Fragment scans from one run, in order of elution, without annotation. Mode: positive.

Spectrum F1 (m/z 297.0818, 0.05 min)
strong (>30%): 283.0302 284.0303
medium (5-30%): 91.0577 225.0439 266.9987 281.0507
weak (<5%): 83.0861 97.1011 107.0854 192.1279 227.0222 256.7998 268.0007 282.0522

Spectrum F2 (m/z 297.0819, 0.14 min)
strong (>30%): 84.9597 232.9292 250.9380 266.9992 283.0316 284.0301
medium (5-30%): 87.0444 91.0576 254.9093

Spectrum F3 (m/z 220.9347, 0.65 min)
strong (>30%): 90.9767 119.0492
medium (5-30%): 91.0541 135.0437 161.0971 163.0390 178.1224
weak (<5%): 87.0440 105.0335 111.0804 121.0645 175.1118 196.9398 203.1436

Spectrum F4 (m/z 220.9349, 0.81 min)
strong (>30%): 90.9767 119.0491 178.1226
medium (5-30%): 91.0542 135.0440 163.0389
weak (<5%): 95.0857 105.0332 153.9805 161.0960 163.0752 174.9851 175.1113 198.0008

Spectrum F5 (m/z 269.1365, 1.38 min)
strong (>30%): 269.1365
medium (5-30%): 80.9480 81.0699 86.0739 109.0649 125.0600 131.0873 204.9326

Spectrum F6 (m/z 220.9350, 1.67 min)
strong (>30%): 90.9767
medium (5-30%): 87.0441 119.0493 123.0801 163.0387 163.0752 178.1227
weak (<5%): 91.0540 121.1016 139.9635 153.9813 161.0964 181.0851 198.9787

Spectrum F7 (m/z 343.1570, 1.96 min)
strong (>30%): 105.0336 132.0444 163.0754
medium (5-30%): 106.0369 164.0790 251.0816 297.1224
weak (<5%): 133.0475 133.0859 150.0552 178.0862

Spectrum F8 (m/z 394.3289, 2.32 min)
strong (>30%): 394.3293
weak (<5%): 80.9481 89.0595 90.9769 149.1333 202.9327 265.2206 304.2585 354.8891

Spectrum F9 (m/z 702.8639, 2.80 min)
strong (>30%): 90.9766 158.9641 226.9516
medium (5-30%): 294.9380 362.9267 430.9141
weak (<5%): 227.9549

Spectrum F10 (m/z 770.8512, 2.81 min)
strong (>30%): 90.9767 158.9642 226.9516
medium (5-30%): 362.9264 430.9141
weak (<5%): 227.9549 294.9384

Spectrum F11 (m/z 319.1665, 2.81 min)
strong (>30%): 319.1663
medium (5-30%): 184.8889
weak (<5%): 80.9480 82.9450 90.9768 182.8944 213.1131 237.1136 238.1085 252.8769 278.1394

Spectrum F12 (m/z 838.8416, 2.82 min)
strong (>30%): 90.9766 158.9643 226.9516
medium (5-30%): 362.9267 430.9122
weak (<5%): 294.9391

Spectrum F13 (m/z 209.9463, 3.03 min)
strong (>30%): 105.0336 117.9595 149.0598 150.0663 168.0769
medium (5-30%): 84.9599 135.9703 152.0068
weak (<5%): 95.0855 109.1013 119.9571 128.9507 151.0112 151.0702

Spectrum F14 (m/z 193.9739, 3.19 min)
strong (>30%): 84.9599 89.0599 111.9685 135.0441
medium (5-30%): 107.9599 109.9587 112.9668 125.9642 129.9790 130.0168 133.0859 141.9586 155.9745 170.9731

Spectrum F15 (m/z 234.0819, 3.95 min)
strong (>30%): 84.9599 176.9386 179.1067 204.9339 210.9517 217.1075 234.0820
medium (5-30%): 95.0855 158.9282 166.9817 193.9306 211.9420 217.1945 228.9620

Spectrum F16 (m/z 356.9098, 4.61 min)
strong (>30%): 90.9767 220.9348 288.9218
weak (<5%): 80.9479 138.0435 157.8478 168.0590

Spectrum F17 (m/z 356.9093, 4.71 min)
strong (>30%): 90.9767 220.9347 288.9218
medium (5-30%): 161.0963
weak (<5%): 80.9480 84.9844 114.1161 249.1859 289.6997 307.8240 309.8994

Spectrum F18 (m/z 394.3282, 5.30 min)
strong (>30%): 394.3297
medium (5-30%): 90.9767 304.2605
weak (<5%): 80.9479 87.9774 89.0600 98.1028 132.9872 149.0234 190.1145

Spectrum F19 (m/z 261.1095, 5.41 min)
strong (>30%): 261.1097
medium (5-30%): 80.9482 82.9451 90.9768
weak (<5%): 110.9891 116.0528 138.1027 149.0233 194.0102 220.1049 244.1202

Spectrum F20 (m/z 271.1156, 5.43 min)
strong (>30%): 135.0029 230.1403 231.1239 271.1151
medium (5-30%): 124.0869 133.9821 148.0870 149.0711 184.8885 225.1101 254.2487
weak (<5%): 95.0854 162.9975 213.1142

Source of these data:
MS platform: Q Exactive
Method: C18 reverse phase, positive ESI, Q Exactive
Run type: blank
MassIVE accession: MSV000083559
